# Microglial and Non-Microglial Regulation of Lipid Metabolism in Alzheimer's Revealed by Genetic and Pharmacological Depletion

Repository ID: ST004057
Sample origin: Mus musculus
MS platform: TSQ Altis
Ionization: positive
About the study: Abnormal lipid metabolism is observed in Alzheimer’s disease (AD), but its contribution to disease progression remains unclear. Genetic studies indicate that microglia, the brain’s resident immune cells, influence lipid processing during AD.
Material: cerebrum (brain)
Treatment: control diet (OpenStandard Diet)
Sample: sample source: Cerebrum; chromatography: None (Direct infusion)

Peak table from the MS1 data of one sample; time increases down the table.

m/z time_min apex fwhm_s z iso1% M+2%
976.1 0.48 1.8e5 6 1 97 -
626.0 0.50 2.1e5 8 - - -
970.6 0.57 1.7e5 9 - - -
667.1 0.58 3.8e5 6 - - -
980.6 0.58 2.5e5 7 - - -
979.8 0.60 2.1e5 5 - - -
710.7 0.63 3.0e5 24 - - -
944.2 0.63 1.9e5 9 - - -
747.9 0.65 2.6e5 6 - - -
821.3 0.65 2.6e5 16 - - -
828.0 0.65 2.4e5 16 - - -
967.6 0.67 2.7e5 15 - - -
925.5 0.67 1.9e5 278 - - -
596.2 0.68 2.5e5 27 - - -
864.0 0.68 2.2e5 8 - - -
912.3 0.68 2.1e5 15 - - -
536.9 0.68 2.1e5 5 - - -
873.5 0.68 1.8e5 18 - - -
620.0 0.68 1.7e5 23 - - -
503.3 0.70 7.7e5 7 - - -
905.8 0.70 2.0e5 13 - - -
956.3 0.70 1.8e5 18 - - -
598.7 0.70 1.7e5 7 - - -
711.5 0.72 6.2e5 4 - - -
891.6 0.72 3.3e5 12 - - -
942.0 0.72 2.2e5 10 - - -
622.5 0.72 1.7e5 16 - - -
887.2 0.73 2.3e5 11 - - -
581.6 0.75 2.6e5 26 - - -
968.5 0.75 1.8e5 261 - - -
507.2 0.77 6.1e5 9 - - -
672.6 0.77 2.7e5 14 - - -
708.2 0.77 2.3e5 10 - - -
878.4 0.77 1.8e5 22 - - -
638.9 0.78 1.9e5 19 - - -
966.0 0.78 1.8e5 16 - - -
654.9 0.78 1.7e5 16 - - -
921.9 0.82 2.1e5 263 - - -
541.4 0.82 2.0e5 22 - - -
615.1 0.82 1.9e5 7 - - -
938.8 0.83 3.0e5 11 - - -
777.4 0.83 2.9e5 252 - - -
687.2 0.83 2.8e5 12 - - -
581.1 0.83 2.2e5 19 - - -
590.7 0.83 1.7e5 10 - - -
727.0 0.83 1.7e5 260 - - -
972.2 0.83 1.7e5 265 - - -
829.7 0.85 1.2e6 4 - - -
507.5 0.85 3.1e5 23 - - -
583.4 0.89 3.9e5 13 - - -
891.8 0.89 3.6e5 276 - - -
560.6 0.89 1.9e5 17 - - -
977.8 0.89 1.8e5 256 - - -
929.8 0.90 4.4e5 6 - - -
733.8 0.90 2.2e5 8 - - -
719.2 0.90 2.1e5 11 - - -
554.3 0.90 1.8e5 24 - - -
946.7 0.90 1.7e5 280 - - -
970.9 0.92 3.1e5 263 - - -
567.6 0.92 2.6e5 11 - - -
873.1 0.92 1.9e5 257 - - -
823.2 0.92 1.9e5 8 - - -
636.7 0.92 1.7e5 11 - - -
943.8 0.94 5.1e5 248 - - -
732.3 0.94 2.1e5 248 - - -
623.7 0.94 2.0e5 5 - - -
995.0 0.94 1.8e5 271 - - -
986.9 0.94 1.7e5 253 - - -
854.4 0.95 2.9e5 8 - - -
905.0 0.95 2.5e5 251 - - -
729.2 0.95 2.4e5 247 - - -
513.2 0.95 2.3e5 36 - - -
902.9 0.95 2.0e5 254 - - -
955.7 0.95 1.9e5 280 - - -
883.2 0.95 1.7e5 250 - - -
662.5 0.97 4.6e5 4 - - -
996.6 0.97 3.7e5 251 - - -
663.0 0.97 2.2e5 259 - - -
717.9 0.97 2.0e5 247 - - -
566.5 0.97 1.9e5 9 - - -
846.8 0.99 2.4e5 261 - - -
940.8 0.99 2.2e5 269 - - -
624.9 0.99 1.8e5 263 - - -
950.7 0.99 1.7e5 270 1 94 -
688.3 1.00 2.2e5 250 - - -
947.9 1.00 2.0e5 274 1 96 -
922.3 1.00 1.8e5 280 - - -
721.8 1.00 1.8e5 248 - - -
932.3 1.00 1.8e5 246 - - -
630.6 5.02 7.2e5 244 - - -
990.8 5.04 3.1e5 251 - - -
645.1 5.04 3.0e5 250 - - -
747.8 5.04 2.0e5 247 - - -
620.4 5.04 1.8e5 259 - - -
993.3 5.04 1.8e5 256 - - -
973.5 5.04 1.7e5 257 1 95 -
940.8 5.05 2.2e5 297 - - -
912.5 5.05 2.1e5 251 - - -
675.9 5.05 2.0e5 246 - - -
934.7 5.05 1.8e5 278 - - -
